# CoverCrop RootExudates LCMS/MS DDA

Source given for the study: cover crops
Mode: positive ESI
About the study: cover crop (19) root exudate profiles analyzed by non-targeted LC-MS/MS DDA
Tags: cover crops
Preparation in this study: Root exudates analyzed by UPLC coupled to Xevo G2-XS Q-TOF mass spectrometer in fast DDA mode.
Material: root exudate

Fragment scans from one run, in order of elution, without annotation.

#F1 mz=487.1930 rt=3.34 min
m/z, intensity
86.099, 100
88.082, 69
114.095, 66
169.141, 73
228.131, 87
312.055, 70
316.185, 89
368.086, 67
400.069, 75
470.202, 66

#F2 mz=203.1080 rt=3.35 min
m/z, intensity
91.056, 16
105.071, 28
114.129, 36
115.054, 16
131.072, 23
132.080, 30
144.079, 25
146.093, 63
146.102, 100
188.076, 24

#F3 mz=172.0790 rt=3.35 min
m/z, intensity
91.055, 25
115.057, 13
128.054, 15
128.064, 24
129.069, 11
143.079, 12
144.082, 16
156.082, 19
157.090, 100
172.078, 16

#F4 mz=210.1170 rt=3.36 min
m/z, intensity
96.081, 9
108.085, 11
136.077, 44
137.083, 36
137.090, 17
138.093, 82
148.077, 43
162.090, 27
192.139, 100
193.144, 17

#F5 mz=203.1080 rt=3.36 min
m/z, intensity
79.054, 18
85.044, 25
107.074, 22
120.092, 16
146.095, 100
146.103, 63
160.102, 18
160.113, 15
174.088, 16
175.101, 19

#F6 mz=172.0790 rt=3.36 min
m/z, intensity
91.057, 33
115.054, 35
116.058, 22
127.061, 20
128.055, 23
129.068, 32
156.080, 44
157.089, 100
157.098, 35
172.077, 43

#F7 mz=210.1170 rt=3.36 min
m/z, intensity
108.084, 10
136.076, 33
137.086, 19
138.093, 83
148.077, 25
148.084, 10
150.096, 8
162.089, 19
162.100, 11
192.140, 100

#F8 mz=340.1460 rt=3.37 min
m/z, intensity
98.096, 24
114.093, 10
116.107, 10
149.024, 100
150.028, 11
153.068, 18
156.139, 41
174.148, 96
175.149, 6
207.068, 16

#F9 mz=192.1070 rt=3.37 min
m/z, intensity
110.059, 90
128.049, 52
128.058, 27
137.079, 29
137.088, 28
148.073, 30
148.081, 43
150.089, 26
162.093, 100
192.109, 24

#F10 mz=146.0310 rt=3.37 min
m/z, intensity
77.038, 8
91.055, 6
101.036, 7
101.043, 18
119.087, 4
128.050, 100
128.059, 21
129.057, 5
130.064, 7
131.073, 7

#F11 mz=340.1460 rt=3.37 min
m/z, intensity
98.099, 31
114.098, 6
116.107, 19
149.024, 87
150.028, 5
153.069, 6
156.140, 58
174.150, 100
175.154, 10
207.068, 14

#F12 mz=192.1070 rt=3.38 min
m/z, intensity
108.075, 17
109.092, 16
110.061, 100
128.053, 26
136.076, 44
137.085, 25
148.072, 17
148.083, 42
162.088, 26
162.097, 37

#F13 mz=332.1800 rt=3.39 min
m/z, intensity
99.046, 50
108.059, 48
128.105, 66
132.104, 53
138.092, 74
156.140, 78
157.089, 74
179.075, 53
188.113, 100
287.145, 58

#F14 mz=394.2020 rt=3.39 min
m/z, intensity
86.098, 17
120.081, 71
182.086, 14
185.168, 15
202.162, 14
213.166, 14
266.184, 100
317.151, 17
358.237, 21
394.199, 24

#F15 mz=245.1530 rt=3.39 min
m/z, intensity
72.050, 21
84.080, 22
86.097, 100
86.101, 45
95.056, 31
169.111, 25
186.094, 22
218.153, 37
228.144, 34
245.149, 31

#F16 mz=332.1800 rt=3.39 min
m/z, intensity
98.094, 48
101.062, 43
156.138, 100
173.079, 42
173.134, 92
232.095, 55
233.147, 41
275.145, 73
287.140, 49
332.182, 60

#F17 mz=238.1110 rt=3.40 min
m/z, intensity
133.103, 18
136.076, 37
137.083, 18
174.129, 10
192.138, 100
193.145, 9
202.119, 7
202.130, 11
220.134, 44
220.144, 12

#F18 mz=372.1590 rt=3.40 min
m/z, intensity
87.044, 18
98.102, 10
103.041, 100
103.073, 10
103.079, 10
114.091, 50
157.084, 11
228.168, 13
337.085, 12
348.377, 10

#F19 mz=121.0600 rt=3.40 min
m/z, intensity
77.039, 83
78.048, 16
79.055, 64
80.048, 14
91.053, 40
103.050, 14
103.058, 30
104.051, 12
105.055, 13
106.066, 100

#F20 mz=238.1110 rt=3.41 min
m/z, intensity
105.072, 5
133.101, 9
136.076, 28
137.083, 14
148.076, 6
162.092, 6
192.139, 100
193.140, 6
202.122, 10
220.134, 46

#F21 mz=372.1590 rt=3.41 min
m/z, intensity
79.061, 18
103.037, 76
111.051, 20
114.091, 100
144.108, 34
174.146, 25
227.178, 34
228.158, 19
337.079, 27
354.225, 26

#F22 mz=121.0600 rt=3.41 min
m/z, intensity
77.041, 100
78.046, 29
78.053, 44
92.068, 28
103.053, 22
103.056, 36
105.055, 21
105.069, 26
106.064, 31
107.074, 24

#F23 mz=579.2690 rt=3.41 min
m/z, intensity
348.144, 37
394.426, 34
471.266, 34
522.770, 45
523.267, 35
523.285, 100
525.958, 35
544.215, 37
569.967, 40
579.261, 66

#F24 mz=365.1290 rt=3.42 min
m/z, intensity
136.075, 59
171.071, 62
171.082, 62
192.144, 45
266.172, 100
266.183, 88
277.132, 78
305.191, 61
307.158, 45
307.171, 60

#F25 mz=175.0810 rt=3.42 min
m/z, intensity
91.056, 25
105.070, 100
117.071, 24
119.087, 38
129.076, 12
131.050, 14
141.070, 41
142.079, 97
145.066, 35
146.072, 17

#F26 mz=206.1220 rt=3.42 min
m/z, intensity
91.053, 8
121.091, 37
158.098, 50
159.105, 100
160.113, 64
172.118, 9
173.121, 21
173.129, 7
174.128, 10
188.145, 92

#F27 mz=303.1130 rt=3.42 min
m/z, intensity
91.055, 43
100.124, 71
136.079, 39
160.124, 68
200.115, 37
217.100, 52
217.111, 100
222.113, 63
244.123, 59
285.136, 42

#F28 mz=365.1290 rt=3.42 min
m/z, intensity
101.072, 21
120.084, 26
136.085, 41
143.085, 22
204.143, 23
212.084, 28
240.157, 21
266.175, 100
277.135, 30
307.165, 25

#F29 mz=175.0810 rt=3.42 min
m/z, intensity
91.055, 27
103.053, 12
105.070, 95
115.055, 15
117.069, 21
119.086, 38
141.070, 44
142.078, 100
145.066, 31
146.072, 14

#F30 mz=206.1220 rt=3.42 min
m/z, intensity
121.089, 37
122.098, 7
145.089, 9
158.097, 42
159.104, 100
160.109, 39
160.117, 29
173.118, 16
174.133, 6
188.145, 62

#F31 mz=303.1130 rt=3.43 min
m/z, intensity
93.074, 62
137.043, 64
176.074, 86
190.131, 66
216.097, 54
217.105, 100
222.112, 85
243.123, 82
246.150, 62
270.137, 52

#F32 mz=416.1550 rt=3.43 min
m/z, intensity
98.101, 16
156.138, 14
174.149, 44
174.157, 21
192.160, 56
352.169, 100
353.171, 23
398.161, 16
398.177, 41
399.192, 14

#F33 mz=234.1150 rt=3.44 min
m/z, intensity
131.084, 54
139.102, 54
146.096, 100
148.076, 45
152.071, 53
160.108, 68
160.117, 60
162.090, 90
188.144, 48
188.154, 44

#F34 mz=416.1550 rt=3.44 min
m/z, intensity
86.099, 28
174.147, 46
174.160, 17
192.158, 100
193.166, 14
287.174, 14
335.164, 22
352.169, 66
353.168, 15
374.711, 15

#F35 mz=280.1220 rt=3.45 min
m/z, intensity
148.077, 9
150.091, 100
151.095, 14
176.080, 7
177.079, 11
194.085, 7
195.091, 26
201.045, 8
202.049, 14
262.146, 14

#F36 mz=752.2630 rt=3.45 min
m/z, intensity
729.759, 26
730.263, 12
730.747, 10
738.279, 17
738.759, 12
739.270, 11
743.762, 26
744.266, 11
744.757, 15
752.272, 100

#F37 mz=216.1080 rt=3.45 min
m/z, intensity
108.082, 7
121.088, 8
134.099, 8
142.077, 6
157.081, 15
158.096, 59
159.100, 16
172.114, 100
173.117, 19
201.115, 11

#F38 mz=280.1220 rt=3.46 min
m/z, intensity
121.084, 8
149.088, 9
150.093, 100
151.095, 8
177.077, 13
194.086, 9
195.091, 25
201.047, 11
202.047, 13
262.147, 39

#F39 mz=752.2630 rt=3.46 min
m/z, intensity
694.244, 12
694.736, 9
708.254, 18
709.234, 9
717.260, 11
730.267, 9
738.267, 12
738.773, 9
743.757, 16
752.270, 100

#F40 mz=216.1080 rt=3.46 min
m/z, intensity
121.089, 10
134.096, 12
143.080, 9
157.076, 24
158.097, 58
172.112, 100
172.122, 25
173.120, 23
201.064, 13
201.116, 15

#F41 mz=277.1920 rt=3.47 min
m/z, intensity
93.072, 47
96.082, 62
121.101, 54
131.085, 100
134.096, 48
149.095, 79
159.103, 38
162.091, 33
201.046, 28
260.168, 21

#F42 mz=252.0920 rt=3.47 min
m/z, intensity
91.056, 26
105.070, 6
119.086, 31
121.102, 6
124.077, 6
131.087, 7
147.082, 100
147.123, 5
206.114, 11
206.123, 11

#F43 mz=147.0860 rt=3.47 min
m/z, intensity
77.039, 18
91.055, 100
103.054, 29
105.067, 30
105.073, 19
115.051, 14
117.067, 21
117.076, 18
119.085, 20
128.068, 15

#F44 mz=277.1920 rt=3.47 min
m/z, intensity
93.073, 22
96.079, 42
131.086, 83
134.093, 41
134.100, 100
149.096, 57
159.105, 23
162.092, 58
162.103, 27
177.117, 42

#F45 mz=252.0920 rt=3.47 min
m/z, intensity
91.053, 19
93.075, 6
117.068, 7
119.084, 28
119.090, 17
147.081, 100
148.085, 12
163.101, 8
206.118, 39
222.115, 6

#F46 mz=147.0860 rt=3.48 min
m/z, intensity
65.038, 25
77.041, 25
91.053, 100
105.070, 36
115.055, 36
117.067, 20
117.075, 28
119.050, 16
119.083, 43
120.084, 21

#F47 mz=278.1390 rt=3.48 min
m/z, intensity
120.089, 6
134.096, 27
158.098, 5
159.106, 10
160.112, 6
162.091, 11
173.054, 6
177.115, 18
201.047, 100
260.168, 5

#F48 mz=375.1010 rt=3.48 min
m/z, intensity
158.132, 12
187.085, 17
187.094, 31
201.104, 12
213.100, 13
227.087, 17
259.086, 100
260.085, 12
284.092, 18
332.123, 13

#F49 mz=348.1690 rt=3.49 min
m/z, intensity
82.066, 13
99.045, 100
99.050, 37
101.060, 76
157.086, 46
157.099, 14
188.103, 26
199.102, 14
330.170, 17
331.208, 45

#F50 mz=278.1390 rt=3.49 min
m/z, intensity
120.081, 25
134.097, 26
152.109, 8
159.108, 5
162.092, 13
177.114, 9
177.123, 5
201.047, 100
232.175, 4
260.164, 4

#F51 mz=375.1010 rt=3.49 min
m/z, intensity
116.107, 47
174.149, 30
187.089, 100
243.088, 39
259.076, 29
259.090, 86
280.201, 33
284.085, 35
332.128, 38
339.226, 37

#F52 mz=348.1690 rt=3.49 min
m/z, intensity
99.044, 100
101.060, 28
133.073, 20
150.128, 21
157.084, 52
157.096, 15
188.111, 16
199.097, 18
206.116, 17
331.196, 22

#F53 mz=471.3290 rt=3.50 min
m/z, intensity
209.166, 17
210.155, 10
213.197, 14
230.225, 14
322.257, 11
326.280, 19
341.254, 10
343.307, 13
435.335, 33
453.346, 100

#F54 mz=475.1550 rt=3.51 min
m/z, intensity
114.096, 72
155.089, 69
187.143, 70
197.130, 85
243.146, 72
251.104, 66
261.152, 100
358.189, 79
416.746, 57
437.255, 60

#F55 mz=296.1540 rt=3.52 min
m/z, intensity
107.056, 42
107.084, 61
135.081, 50
147.125, 39
164.041, 72
168.111, 100
193.992, 83
221.984, 100
221.997, 49
232.134, 48

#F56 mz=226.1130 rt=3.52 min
m/z, intensity
124.075, 11
125.078, 7
152.071, 100
153.077, 25
154.085, 12
154.092, 7
164.071, 25
178.088, 10
208.131, 67
208.141, 65

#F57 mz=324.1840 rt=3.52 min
m/z, intensity
112.118, 29
119.087, 35
120.082, 78
136.109, 33
148.078, 42
182.118, 100
224.127, 37
224.138, 28
242.137, 46
306.205, 65

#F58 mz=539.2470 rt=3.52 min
m/z, intensity
220.069, 100
234.124, 72
282.177, 48
322.133, 53
373.115, 63
388.183, 45
475.190, 79

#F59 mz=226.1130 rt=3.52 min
m/z, intensity
124.078, 12
125.087, 6
152.071, 65
153.075, 11
153.081, 30
154.086, 21
164.071, 9
164.077, 7
179.092, 5
208.135, 100

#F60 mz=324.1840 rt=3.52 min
m/z, intensity
105.071, 45
112.113, 35
117.070, 37
136.076, 32
182.117, 100
192.106, 37
224.128, 91
242.141, 56
260.200, 32
306.209, 65

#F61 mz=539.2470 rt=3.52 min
m/z, intensity
179.069, 58
279.141, 74
280.194, 86
310.213, 74
324.098, 67
360.024, 79
397.161, 99
410.156, 61
419.688, 100
494.155, 62

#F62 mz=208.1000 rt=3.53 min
m/z, intensity
84.957, 13
84.963, 30
94.066, 12
123.069, 100
124.072, 9
124.078, 21
127.071, 9
152.070, 30
164.069, 18
178.086, 13

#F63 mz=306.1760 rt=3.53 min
m/z, intensity
109.066, 19
119.088, 20
133.103, 43
147.083, 39
161.096, 48
177.091, 18
189.092, 42
206.118, 26
207.103, 93
224.129, 100

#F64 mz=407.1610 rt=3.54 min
m/z, intensity
86.102, 63
125.034, 56
262.149, 46
281.150, 75
313.164, 47
318.656, 54
349.190, 100
363.159, 75
364.209, 63
389.203, 63

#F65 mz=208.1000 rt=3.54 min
m/z, intensity
84.960, 46
94.065, 19
95.072, 18
123.070, 100
124.076, 47
152.071, 95
153.078, 42
164.072, 63
178.083, 14
178.089, 28

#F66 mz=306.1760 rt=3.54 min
m/z, intensity
133.100, 31
147.081, 45
161.099, 48
178.127, 20
189.088, 17
189.099, 31
206.122, 20
207.099, 68
224.129, 100
306.177, 15

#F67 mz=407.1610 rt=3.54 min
m/z, intensity
86.095, 44
231.087, 34
240.139, 38
263.138, 61
326.915, 38
347.196, 34
349.181, 84
351.155, 100
363.163, 49
364.162, 40

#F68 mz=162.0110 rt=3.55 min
m/z, intensity
88.023, 100
91.055, 52
105.071, 47
107.053, 16
115.052, 23
117.073, 33
120.082, 14
132.081, 25
146.098, 21
147.070, 20

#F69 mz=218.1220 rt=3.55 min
m/z, intensity
115.054, 17
130.068, 23
132.080, 17
142.066, 18
146.097, 54
160.074, 19
160.122, 25
161.120, 18
172.113, 56
174.093, 100

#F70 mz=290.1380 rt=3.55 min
m/z, intensity
121.103, 34
122.064, 29
146.097, 30
161.100, 26
169.088, 49
204.105, 100
205.103, 30
214.123, 36
245.165, 29
273.169, 28

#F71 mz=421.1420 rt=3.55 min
m/z, intensity
101.030, 4
120.083, 6
132.100, 3
305.155, 3
361.167, 2
363.164, 100
364.160, 10
364.181, 10
375.240, 11
394.228, 5

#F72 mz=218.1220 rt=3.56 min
m/z, intensity
98.097, 26
131.072, 26
132.050, 32
146.103, 100
156.092, 20
160.073, 35
160.079, 65
160.114, 45
172.114, 49
174.091, 90

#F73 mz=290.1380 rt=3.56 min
m/z, intensity
121.101, 25
127.078, 28
148.130, 22
159.104, 30
169.086, 22
176.108, 21
202.117, 24
204.104, 100
230.118, 27
272.163, 22

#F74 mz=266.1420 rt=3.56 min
m/z, intensity
93.070, 11
108.081, 100
119.081, 10
131.086, 7
150.094, 6
152.074, 13
154.091, 9
160.115, 7
161.063, 9
220.168, 15

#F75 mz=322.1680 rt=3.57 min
m/z, intensity
121.103, 32
134.100, 30
162.091, 33
166.085, 100
166.097, 31
167.084, 37
194.116, 30
206.120, 34
240.126, 81
322.167, 55

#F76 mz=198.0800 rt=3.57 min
m/z, intensity
67.057, 25
79.052, 21
91.053, 46
93.074, 100
97.033, 29
117.074, 31
125.024, 94
135.078, 29
140.048, 63
140.055, 19

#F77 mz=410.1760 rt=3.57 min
m/z, intensity
109.070, 14
158.104, 14
164.102, 14
168.103, 18
314.044, 100
329.064, 14
365.164, 17
392.173, 14
393.135, 14
410.170, 26

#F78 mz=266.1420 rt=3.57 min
m/z, intensity
71.048, 10
91.055, 10
108.080, 100
108.088, 28
135.082, 8
136.087, 9
152.070, 12
160.114, 8
206.157, 14
220.173, 21

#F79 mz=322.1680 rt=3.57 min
m/z, intensity
101.039, 24
147.083, 26
166.086, 100
166.098, 25
167.083, 22
167.092, 86
186.101, 41
220.133, 67
240.124, 74
322.165, 23

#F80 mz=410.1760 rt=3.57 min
m/z, intensity
149.096, 9
175.116, 10
203.059, 8
301.081, 10
314.044, 100
329.070, 49
345.064, 14
392.172, 11
392.213, 10
393.099, 8

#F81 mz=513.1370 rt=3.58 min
m/z, intensity
123.086, 2
187.116, 1
213.159, 1
219.068, 2
220.064, 1
226.074, 1
269.159, 1
317.084, 100
318.089, 7
454.162, 2

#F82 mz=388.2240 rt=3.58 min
m/z, intensity
89.060, 100
89.068, 18
116.111, 12
133.087, 83
134.093, 13
141.037, 9
177.113, 11
178.063, 8
231.132, 8
245.058, 7

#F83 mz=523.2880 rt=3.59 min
m/z, intensity
129.106, 57
274.134, 85
298.154, 100
305.189, 57
342.848, 66
350.220, 78
359.134, 73
362.114, 65
388.171, 60
479.193, 55

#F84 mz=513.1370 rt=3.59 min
m/z, intensity
187.095, 3
187.111, 3
213.101, 2
219.076, 2
229.071, 2
317.086, 100
318.089, 7
318.109, 3
495.114, 2
507.290, 3

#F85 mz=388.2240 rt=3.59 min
m/z, intensity
89.060, 100
133.087, 77
133.098, 13
134.090, 6
177.113, 11
259.105, 7
295.168, 6
370.210, 7
371.226, 6
388.221, 9

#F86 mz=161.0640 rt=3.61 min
m/z, intensity
91.053, 35
103.058, 33
105.071, 100
115.054, 44
115.060, 34
116.059, 31
117.072, 33
145.075, 75
146.076, 48
146.093, 46

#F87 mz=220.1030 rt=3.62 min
m/z, intensity
137.084, 22
148.079, 26
173.084, 20
174.092, 55
176.072, 29
177.080, 95
187.099, 13
188.109, 20
192.103, 100
202.125, 32

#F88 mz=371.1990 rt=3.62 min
m/z, intensity
89.060, 68
100.112, 17
111.050, 14
114.091, 50
133.087, 57
182.155, 53
210.147, 100
210.162, 21
226.144, 30
228.162, 81

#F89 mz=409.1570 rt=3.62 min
m/z, intensity
127.037, 54
132.109, 53
216.073, 57
231.157, 77
242.129, 59
318.121, 56
368.131, 65
386.216, 56
391.228, 54
392.259, 100

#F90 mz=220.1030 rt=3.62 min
m/z, intensity
137.082, 15
148.078, 19
173.083, 16
174.092, 53
175.099, 22
176.071, 33
177.079, 94
188.107, 22
192.103, 100
202.124, 35

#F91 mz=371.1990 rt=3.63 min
m/z, intensity
89.060, 23
111.046, 12
114.093, 8
128.072, 11
133.090, 17
182.154, 18
182.162, 11
210.149, 100
228.160, 10
245.186, 9

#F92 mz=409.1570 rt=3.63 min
m/z, intensity
139.097, 37
166.115, 31
186.135, 31
223.096, 48
233.076, 38
234.086, 41
351.187, 69
351.203, 100
368.130, 34
391.206, 33

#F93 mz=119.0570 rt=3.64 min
m/z, intensity
65.040, 16
77.040, 54
78.044, 10
91.055, 100
92.060, 12
103.055, 37
104.059, 14
104.065, 15
115.055, 31
117.073, 12

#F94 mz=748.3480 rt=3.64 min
m/z, intensity
245.119, 13
401.200, 8
601.266, 6
650.321, 7
651.299, 6
706.836, 5
734.355, 6
734.865, 19
739.344, 5
748.356, 100

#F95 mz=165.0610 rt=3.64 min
m/z, intensity
77.041, 28
79.054, 21
91.057, 100
103.054, 17
104.064, 32
115.053, 30
115.059, 19
117.071, 34
119.090, 49
128.060, 15

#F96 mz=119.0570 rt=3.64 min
m/z, intensity
65.040, 18
77.039, 40
78.047, 9
79.054, 8
91.055, 100
103.055, 38
104.061, 20
115.055, 20
115.063, 7
117.070, 14

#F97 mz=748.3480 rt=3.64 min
m/z, intensity
245.114, 100
592.276, 59
600.760, 52
657.823, 60
660.814, 52
700.364, 60
708.250, 52
734.362, 66
734.859, 65
739.350, 68

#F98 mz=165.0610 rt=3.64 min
m/z, intensity
77.042, 40
81.069, 19
91.052, 100
91.060, 36
103.053, 52
105.070, 18
115.059, 22
117.068, 35
117.075, 29
119.085, 62

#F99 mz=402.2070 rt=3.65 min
m/z, intensity
87.046, 23
89.062, 62
103.040, 100
116.108, 26
131.069, 29
131.077, 38
133.081, 27
133.092, 63
174.150, 45
175.105, 27

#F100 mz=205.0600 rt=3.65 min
m/z, intensity
91.055, 24
117.068, 16
119.087, 34
121.088, 13
145.020, 26
159.105, 100
160.111, 50
160.123, 17
173.121, 17
188.143, 55

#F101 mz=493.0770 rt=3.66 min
m/z, intensity
169.025, 13
169.034, 5
185.045, 21
329.088, 5
331.079, 42
331.100, 6
332.092, 4
347.097, 100
379.272, 9
449.143, 11

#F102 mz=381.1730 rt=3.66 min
m/z, intensity
84.045, 5
102.060, 3
152.101, 3
184.134, 100
205.036, 2
267.169, 4
268.173, 2
304.158, 2
352.260, 1
363.189, 3

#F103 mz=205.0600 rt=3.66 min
m/z, intensity
91.058, 21
117.072, 31
119.088, 88
139.050, 17
145.088, 20
158.095, 24
159.103, 100
160.112, 56
173.122, 26
188.145, 66

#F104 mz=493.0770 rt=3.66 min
m/z, intensity
169.027, 29
185.041, 23
187.035, 5
331.070, 21
331.083, 68
332.089, 7
347.096, 100
348.100, 6
379.269, 6
449.144, 7

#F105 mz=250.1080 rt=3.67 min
m/z, intensity
105.071, 19
107.076, 16
121.093, 10
145.062, 10
160.077, 8
174.094, 9
187.118, 8
190.121, 10
204.140, 100
205.144, 25

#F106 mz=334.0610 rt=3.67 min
m/z, intensity
91.056, 21
105.069, 20
127.069, 39
127.077, 36
133.066, 62
156.027, 100
156.139, 24
161.062, 29
174.149, 27
219.060, 21

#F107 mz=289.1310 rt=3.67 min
m/z, intensity
98.096, 27
105.071, 24
108.047, 20
122.061, 21
169.112, 21
189.124, 30
192.103, 100
199.095, 22
218.120, 25
234.113, 53

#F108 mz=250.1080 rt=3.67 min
m/z, intensity
95.094, 18
105.072, 50
145.065, 14
162.130, 18
186.093, 15
190.131, 26
204.132, 27
204.142, 100
205.142, 18
232.133, 18

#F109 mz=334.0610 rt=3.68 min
m/z, intensity
105.070, 34
115.074, 24
127.073, 64
127.078, 28
133.064, 40
156.025, 100
156.033, 57
161.061, 69
174.147, 26
219.068, 25

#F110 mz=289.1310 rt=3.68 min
m/z, intensity
98.102, 21
146.097, 19
164.107, 53
183.131, 13
188.106, 30
192.100, 26
192.111, 22
204.107, 13
216.103, 16
234.113, 100

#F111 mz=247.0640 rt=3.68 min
m/z, intensity
121.088, 38
123.066, 100
144.086, 52
145.020, 41
146.090, 39
164.071, 39
166.085, 46
188.120, 62
218.113, 40
230.120, 39

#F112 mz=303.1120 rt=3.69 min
m/z, intensity
120.080, 31
158.102, 37
201.125, 31
217.102, 33
222.109, 38
222.118, 42
240.114, 45
245.139, 100
246.146, 34
286.161, 31

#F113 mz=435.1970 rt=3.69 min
m/z, intensity
174.153, 17
220.107, 18
260.128, 59
354.182, 16
355.179, 17
357.182, 100
358.155, 23
358.184, 49
400.191, 32
417.224, 19

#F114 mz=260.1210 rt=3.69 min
m/z, intensity
94.069, 2
132.086, 2
134.036, 3
146.095, 2
151.065, 21
161.050, 7
172.117, 2
176.144, 10
178.073, 100
179.078, 8

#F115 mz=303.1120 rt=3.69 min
m/z, intensity
132.084, 27
162.095, 42
176.087, 32
188.042, 22
197.064, 22
201.120, 29
222.118, 100
243.119, 64
245.138, 99
285.175, 27

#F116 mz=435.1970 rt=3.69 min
m/z, intensity
164.112, 26
260.128, 100
260.139, 39
357.182, 97
358.166, 78
358.191, 24
369.756, 25
400.188, 40
418.225, 26
435.191, 45

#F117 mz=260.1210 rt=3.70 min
m/z, intensity
94.062, 4
134.035, 4
135.076, 3
144.081, 3
151.060, 12
161.047, 5
176.145, 21
176.159, 6
178.075, 100
179.078, 6

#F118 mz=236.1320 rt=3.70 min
m/z, intensity
106.066, 61
107.072, 31
145.087, 17
149.028, 37
149.060, 36
152.070, 15
160.113, 100
176.143, 46
178.123, 29
208.135, 19
